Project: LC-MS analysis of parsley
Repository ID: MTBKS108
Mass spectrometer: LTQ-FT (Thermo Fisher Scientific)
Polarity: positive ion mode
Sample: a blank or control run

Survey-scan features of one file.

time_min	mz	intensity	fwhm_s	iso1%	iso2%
101.00	614.283	1.9e4	14	-	-
101.00	480.171	1.7e4	305	-	-
101.03	674.463	8.3e4	12	42	-
101.03	516.973	4.3e4	305	-	-
101.03	394.915	2.4e4	26	-	-
101.03	672.526	1.9e4	20	-	-
101.03	368.588	1.9e4	38	-	-
101.03	950.775	1.9e4	71	56	-
101.07	691.095	5.2e4	14	-	-
101.07	554.463	2.7e4	55	52	-
101.07	540.447	2.5e4	16	-	-
101.07	460.733	2.0e4	38	-	-
101.07	450.506	1.8e4	303	-	-
101.10	614.305	6.9e4	42	-	-
101.10	552.881	5.5e4	12	-	-
101.10	531.387	4.0e4	19	-	-
101.10	352.321	3.2e4	15	27	-
101.10	1105.727	2.7e4	8	-	-
101.10	921.445	2.1e4	38	-	-
101.13	526.432	8.5e4	53	-	-
101.13	682.617	3.9e4	19	48	-
101.13	327.271	3.6e4	30	-	-
101.13	280.263	3.0e4	11	21	-
101.17	592.548	1.0e5	15	39	-
101.17	614.288	5.0e4	7	-	-
101.17	691.072	4.5e4	7	-	-
101.17	552.863	4.2e4	11	-	-
101.17	552.851	3.3e4	9	-	-
101.17	691.058	2.8e4	14	-	-
101.17	282.279	2.2e4	9	-	-
101.20	502.595	2.4e4	12	-	-
101.23	280.264	3.3e4	12	19	-
101.23	949.771	2.9e4	85	-	-
101.23	690.444	2.4e4	20	-	-
101.26	671.964	2.1e4	305	-	-
101.29	502.643	2.2e4	10	-	-
101.29	921.474	2.0e4	16	-	-
101.33	552.899	3.9e4	14	-	-
101.33	640.561	3.5e4	110	-	-
101.33	552.907	2.8e4	10	-	-
101.33	422.290	2.2e4	10	-	-
101.36	450.322	2.9e4	14	-	-
101.36	436.306	2.5e4	14	-	-
101.36	790.590	2.4e4	26	-	-
101.36	405.264	1.9e4	14	-	-
101.39	427.245	2.3e4	12	-	-
101.39	452.395	1.8e4	25	-	-
101.43	614.306	4.8e4	14	-	-
101.46	966.799	6.6e4	83	-	-
101.46	657.567	1.7e4	76	-	-
101.49	253.086	2.9e4	20	-	-
101.49	932.765	2.2e4	43	-	-
101.53	691.103	5.4e4	30	-	-
101.53	789.826	3.2e4	22	-	-
101.53	921.458	2.1e4	16	-	-
101.56	614.317	6.3e4	32	-	-
101.56	552.887	6.1e4	24	-	-
101.56	502.627	3.9e4	28	-	-
101.56	1125.873	2.8e4	303	-	-
101.56	394.923	2.6e4	30	-	-
101.56	460.740	2.0e4	16	-	-
101.59	336.326	1.1e5	16	24	-
101.59	967.802	4.1e4	79	-	-
101.59	502.636	3.5e4	14	-	-
101.59	931.762	3.3e4	77	-	-
101.59	282.279	2.9e4	31	-	-
101.59	528.245	2.1e4	31	-	-
101.63	951.843	5.8e4	175	75	-
101.66	540.447	2.6e4	31	-	-
101.66	527.435	2.4e4	21	-	-
101.66	483.073	1.9e4	240	-	-
101.73	592.548	3.0e4	21	-	-
101.73	460.747	2.0e4	43	-	-
101.77	614.338	6.8e4	17	-	-
101.77	552.906	5.9e4	19	-	-
101.77	691.127	5.5e4	15	-	-
101.77	653.536	2.2e4	83	-	-
101.84	482.405	7.4e4	19	30	-
101.84	762.350	5.9e4	11	52	-
101.84	614.294	5.6e4	15	-	-
101.84	552.867	5.2e4	11	-	-
101.84	691.077	4.9e4	15	-	-
101.84	487.361	4.7e4	31	26	-
101.84	496.421	3.3e4	33	-	-
101.84	592.549	2.4e4	12	47	-
101.84	328.285	2.1e4	33	-	-
101.84	465.379	2.0e4	31	-	-
101.84	394.907	1.8e4	24	-	-
101.88	510.437	3.8e4	37	36	-
101.88	502.630	3.8e4	17	-	-
101.88	283.175	1.9e4	23	-	-
101.88	655.551	1.8e4	102	-	-
101.91	1105.735	2.8e4	35	-	-
101.91	253.086	2.8e4	27	-	-
101.91	519.587	1.8e4	16	-	-
101.95	565.371	5.5e4	123	-	-
101.95	466.410	2.6e4	25	-	-
101.98	552.897	6.2e4	14	-	-
101.98	502.635	4.1e4	16	-	-
101.98	438.379	2.9e4	23	-	-
101.98	1382.182	2.8e4	27	-	-
102.01	614.327	6.9e4	12	-	-
102.01	691.114	5.9e4	20	-	-
102.01	443.334	4.2e4	25	33	-
102.01	394.931	2.6e4	16	-	-
102.01	460.748	2.1e4	20	-	-
102.01	452.395	1.9e4	20	-	-
102.04	789.842	3.7e4	37	-	-
102.04	425.309	2.0e4	16	-	-
102.08	502.612	3.4e4	14	-	-
102.08	552.861	2.7e4	14	-	-
102.08	681.484	2.4e4	157	-	-
102.08	425.292	1.8e4	24	-	-
102.11	552.888	5.7e4	43	-	-
102.11	368.593	2.1e4	10	-	-
102.11	425.300	2.0e4	14	-	-
102.11	460.740	2.0e4	23	-	-
102.11	1265.131	1.9e4	72	-	-
102.14	849.635	1.8e4	64	-	-
102.18	552.878	4.6e4	12	-	-
102.18	502.620	3.2e4	8	-	-
102.18	253.086	2.4e4	22	-	-
102.18	520.339	1.8e4	303	61	-
102.22	675.751	3.6e4	303	-	-
102.22	450.321	2.0e4	27	-	-
102.25	614.341	2.2e4	13	-	-
102.28	552.900	4.7e4	23	-	-
102.28	668.611	2.6e4	120	-	-
102.28	566.375	2.2e4	80	-	-
102.35	614.331	5.7e4	19	-	-
102.35	1105.766	2.5e4	15	-	-
102.35	327.271	2.1e4	24	-	-
102.35	394.934	1.9e4	16	-	-
102.39	644.592	5.8e4	141	23	-
102.39	640.570	3.6e4	91	-	-
102.39	954.862	2.8e4	128	-	-
102.39	938.866	2.0e4	98	-	-
102.39	425.304	2.0e4	22	-	-
102.39	368.605	1.8e4	19	-	-
102.42	691.121	4.9e4	23	-	-
102.42	502.637	3.3e4	19	-	-
102.42	789.849	3.0e4	19	-	-
102.46	1287.173	8.4e4	126	64	-
102.46	677.023	3.7e4	303	-	-
102.46	614.301	3.3e4	8	-	-
102.46	691.085	2.8e4	12	-	-
102.46	542.261	2.6e4	20	34	-
102.46	590.390	2.4e4	20	-	-
102.46	480.492	2.1e4	305	-	-
102.49	517.718	5.5e4	303	-	-
102.49	519.212	5.2e4	303	-	-
102.49	560.322	3.8e4	301	-	-
102.49	839.163	2.6e4	303	-	-
102.49	921.465	2.3e4	45	-	-
102.49	479.851	2.3e4	303	-	-
102.49	482.102	2.1e4	309	-	-
102.49	516.231	1.8e4	301	-	-
102.56	748.643	4.0e4	303	-	-
102.56	747.089	3.9e4	303	-	-
102.56	673.221	3.2e4	301	-	-
102.56	666.582	2.0e4	89	-	-
102.56	1268.161	2.0e4	39	-	-
102.59	614.324	7.1e4	12	-	-
102.59	552.893	6.5e4	12	-	-
102.59	691.107	6.0e4	31	-	-
102.59	614.741	4.5e4	303	-	-
102.59	562.073	4.3e4	305	-	-
102.59	502.631	4.0e4	16	-	-
102.59	953.860	3.9e4	130	-	-
102.59	959.678	3.9e4	303	-	-
102.59	789.832	3.5e4	31	-	-
102.59	481.134	3.3e4	303	-	-
102.59	1382.164	3.1e4	45	-	-
102.59	730.568	2.7e4	16	32	-
102.59	847.068	2.6e4	303	-	-
102.59	846.072	2.5e4	303	-	-
102.59	518.090	2.5e4	303	-	-
102.59	1289.175	2.4e4	68	-	-
102.59	613.692	2.4e4	301	-	-
102.59	674.484	2.2e4	29	-	-
102.59	481.779	2.0e4	301	-	-
102.59	520.213	2.0e4	299	86	-
102.59	425.305	1.9e4	12	-	-
102.63	614.317	6.6e4	43	-	-
102.63	352.321	6.3e4	16	30	-
102.63	664.606	5.4e4	18	-	-
102.63	1105.746	2.5e4	35	-	-
102.63	604.406	2.4e4	37	-	-
102.63	560.758	1.8e4	303	-	-
102.66	666.604	3.1e5	155	-	-
102.66	964.826	5.8e4	303	25	-
102.66	562.953	5.2e4	303	-	-
102.66	371.101	4.2e4	14	-	-
102.66	554.176	3.9e4	14	-	-
102.66	561.196	3.8e4	303	-	-
102.66	519.139	3.2e4	14	43	36
102.66	518.464	2.8e4	303	-	-
102.66	966.122	2.2e4	303	-	-
102.69	643.588	1.3e5	153	-	-
102.69	1286.170	8.7e4	140	-	-
102.69	483.723	2.5e4	303	-	-
102.69	519.587	2.2e4	301	-	-
102.69	1353.998	2.1e4	108	-	-
102.69	618.422	2.0e4	63	-	-
102.73	665.610	2.3e4	18	-	-
102.76	667.607	1.3e5	141	-	-
102.76	552.868	5.4e4	18	-	-
102.76	502.612	4.0e4	27	-	-
102.76	653.572	3.7e4	140	-	-
102.76	937.863	2.4e4	122	-	-
102.76	460.728	2.1e4	31	-	-
102.76	368.586	2.0e4	37	-	-
102.80	614.304	6.5e4	15	-	-
102.80	552.874	5.7e4	44	-	-
102.80	691.089	5.6e4	50	-	-
102.80	680.481	4.3e4	94	-	-
102.80	789.814	3.2e4	15	-	-
102.80	394.913	2.7e4	23	-	-
102.80	921.442	2.1e4	29	-	-
102.83	607.392	3.5e4	29	-	-
102.83	271.188	2.0e4	37	-	-
102.83	595.346	1.8e4	29	-	-
102.90	848.632	4.0e4	25	-	-
102.94	709.515	1.8e4	27	-	-
102.98	789.807	3.3e4	38	-	-
102.98	502.602	2.6e4	23	-	-
103.01	750.205	4.8e4	303	-	-
103.01	614.285	4.0e4	15	-	-
103.01	804.606	3.9e4	27	-	-
103.01	691.067	3.7e4	11	-	-
103.01	502.596	2.6e4	8	-	-
103.01	670.581	2.5e4	15	-	-
103.01	368.580	2.1e4	17	-	-
103.01	394.900	1.8e4	11	-	-
103.05	614.298	6.7e4	19	-	-
103.05	552.861	6.3e4	11	-	-
103.05	394.906	2.7e4	19	-	-
103.05	425.283	2.4e4	11	-	-
103.05	841.126	1.7e4	301	-	-
103.12	614.316	5.6e4	15	-	-
103.12	502.623	3.4e4	13	-	-
103.12	425.295	2.0e4	44	-	-
103.12	763.517	1.9e4	23	-	-
103.15	691.102	5.6e4	21	-	-
103.15	641.573	2.1e4	38	-	-
103.15	368.595	1.9e4	37	-	-
103.15	584.473	1.9e4	23	-	-
103.18	1382.126	2.8e4	50	-	-
103.18	1105.717	2.7e4	42	-	-
103.18	394.912	2.3e4	15	-	-
103.18	751.773	1.9e4	297	-	-
103.18	709.516	1.8e4	62	-	-
103.18	545.403	1.7e4	15	-	-
103.22	552.887	5.2e4	19	-	-
103.26	540.448	2.4e4	25	-	-
103.26	1105.741	2.3e4	31	-	-
103.26	615.793	2.2e4	301	-	-
103.29	964.783	9.8e4	42	58	19
103.29	552.880	6.3e4	25	-	-
103.29	502.616	4.4e4	11	-	-
103.29	394.916	3.0e4	37	-	-
103.29	510.437	3.0e4	25	-	-
103.29	947.756	2.6e4	32	-	-
103.29	368.590	2.5e4	37	-	-
103.29	1348.918	2.4e4	89	-	-
103.33	614.331	5.4e4	19	-	-
103.33	691.123	4.9e4	25	-	-
103.33	552.902	4.6e4	17	-	-
103.33	271.188	2.3e4	25	-	-
103.33	1343.879	2.2e4	97	-	-
103.33	394.931	1.9e4	17	-	-
103.33	763.519	1.8e4	33	-	-
103.36	664.457	3.1e4	29	33	-
103.36	969.739	2.7e4	38	84	-
103.36	496.421	2.5e4	31	-	-
103.40	921.442	2.2e4	27	-	-
103.43	614.341	4.3e4	8	-	-
103.43	552.912	4.1e4	10	-	-
103.43	789.853	2.6e4	15	-	-
103.46	614.321	6.0e4	16	-	-
103.46	501.376	3.7e4	27	27	-
103.46	1382.155	2.8e4	33	-	-
103.50	708.512	3.9e4	112	-	-
103.50	610.567	3.0e4	303	-	-
103.50	789.825	2.9e4	20	-	-
103.50	466.411	2.7e4	18	33	-
103.53	457.350	7.2e4	22	33	-
103.53	668.600	2.3e4	20	-	-
103.53	845.078	2.2e4	301	-	-
103.53	452.395	1.8e4	29	-	-
103.53	733.508	1.8e4	73	-	-
103.57	271.188	2.9e4	24	-	-
103.57	921.459	2.1e4	33	-	-
103.57	394.924	2.0e4	33	-	-
103.57	356.316	2.0e4	35	-	-
103.60	694.497	5.3e4	99	49	-
103.60	413.324	2.9e4	20	-	-
103.60	422.384	2.0e4	18	-	-
103.63	1120.612	4.2e4	303	-	-
103.63	612.647	4.1e4	303	-	-
103.63	658.468	2.5e4	8	-	-
103.67	1124.114	4.0e4	303	-	-
103.67	502.605	3.5e4	16	-	-
103.67	310.311	2.2e4	37	-	-
103.74	552.867	6.3e4	25	-	-
103.74	691.079	5.6e4	16	-	-
103.74	394.909	2.8e4	18	-	-
103.77	614.295	6.9e4	12	-	-
103.80	614.284	6.7e4	21	-	-
103.80	552.858	5.6e4	8	-	-
103.80	691.066	5.2e4	6	-	-
103.84	552.896	4.0e4	16	-	-
103.84	691.120	3.5e4	12	-	-
103.87	614.320	6.8e4	12	-	-
103.87	502.628	3.9e4	33	-	-
103.87	614.335	1.9e4	47	-	-
103.87	460.740	1.8e4	17	-	-
103.91	789.821	3.1e4	29	-	-
103.94	271.188	2.8e4	30	-	-
103.98	614.308	5.7e4	25	-	-
103.98	691.094	5.3e4	23	-	-
103.98	1382.137	2.9e4	39	-	-
103.98	460.732	2.2e4	75	-	-
103.98	394.916	2.1e4	13	-	-
103.98	921.447	2.0e4	15	-	-
104.01	502.617	3.6e4	23	-	-
104.01	788.609	1.9e4	21	52	-
104.01	368.588	1.8e4	34	-	-
104.08	552.889	4.7e4	10	-	-
104.08	789.834	2.7e4	17	-	-
104.08	394.922	2.5e4	23	-	-
104.08	793.566	2.2e4	23	-	-
104.12	790.496	1.8e4	31	-	-
104.18	795.451	3.3e4	37	50	-
104.18	1015.411	2.0e4	10	-	-
104.22	614.296	6.4e4	22	-	-
104.22	552.868	5.5e4	22	-	-
104.22	502.605	4.1e4	14	-	-
104.22	789.802	3.0e4	16	-	-
104.22	394.907	2.7e4	20	-	-
104.22	368.580	2.0e4	20	-	-
104.22	425.283	1.7e4	24	-	-
104.25	788.611	1.8e4	16	-	-
104.29	502.609	3.3e4	26	-	-
104.32	691.082	4.8e4	26	-	-
104.32	564.882	1.9e4	32	-	-
104.32	949.772	1.9e4	24	-	-
104.32	256.263	1.9e4	20	-	-
104.35	297.290	3.1e4	12	22	-
104.35	853.249	2.3e4	39	-	-
104.35	971.754	2.2e4	37	-	-
104.38	568.549	1.3e5	18	33	6
104.38	850.253	8.1e4	49	-	-
104.38	614.280	6.9e4	6	-	-
104.38	256.264	5.1e4	16	27	-
104.38	413.324	2.7e4	8	-	-
104.38	394.899	2.3e4	9	-	-
104.38	1343.882	2.1e4	45	-	-
104.38	966.798	1.8e4	55	-	-
104.38	460.712	1.8e4	47	-	-
104.48	852.250	5.1e4	42	-	-
104.48	425.287	1.9e4	34	-	-
104.52	691.095	4.9e4	13	-	-
104.52	1105.725	2.4e4	43	-	-
104.55	998.291	9.2e4	59	-	-
104.55	851.253	5.1e4	55	-	-
104.55	271.188	2.5e4	17	-	-
104.55	584.474	1.8e4	15	-	-
104.59	967.421	4.5e4	303	-	-
104.59	502.588	2.6e4	10	-	-
104.59	853.250	1.9e4	20	50	-
104.59	559.450	1.8e4	301	-	-
104.62	843.097	5.1e4	305	-	-
104.62	789.780	2.9e4	12	-	-
104.62	1348.918	2.0e4	43	-	-
104.66	864.268	2.9e4	49	73	54
104.66	1015.304	2.8e4	34	-	-
104.69	614.294	6.2e4	18	-	-
104.69	1001.289	4.4e4	57	-	-
104.69	789.799	3.2e4	14	-	-
104.69	921.421	2.1e4	16	-	-
104.73	282.279	4.3e4	8	-	-
104.73	663.454	2.9e4	27	-	-
104.73	1382.102	2.6e4	14	-	-
104.73	394.902	1.8e4	31	-	-
104.76	614.280	6.5e4	20	-	-
104.76	552.854	5.9e4	24	-	-
104.76	691.062	5.5e4	16	-	-
104.76	502.596	4.4e4	14	-	-
104.76	368.574	2.5e4	16	-	-
104.76	921.405	2.1e4	10	-	-
104.86	282.279	9.4e4	14	18	-
104.86	614.302	5.5e4	12	-	-
104.86	1002.287	2.1e4	47	-	-
104.89	594.564	1.7e5	20	34	7
104.89	999.292	8.0e4	63	91	-
104.89	962.245	5.0e4	307	-	-
104.89	552.878	4.1e4	10	-	-
104.89	502.618	2.5e4	16	-	-
104.89	501.376	2.1e4	14	-	-
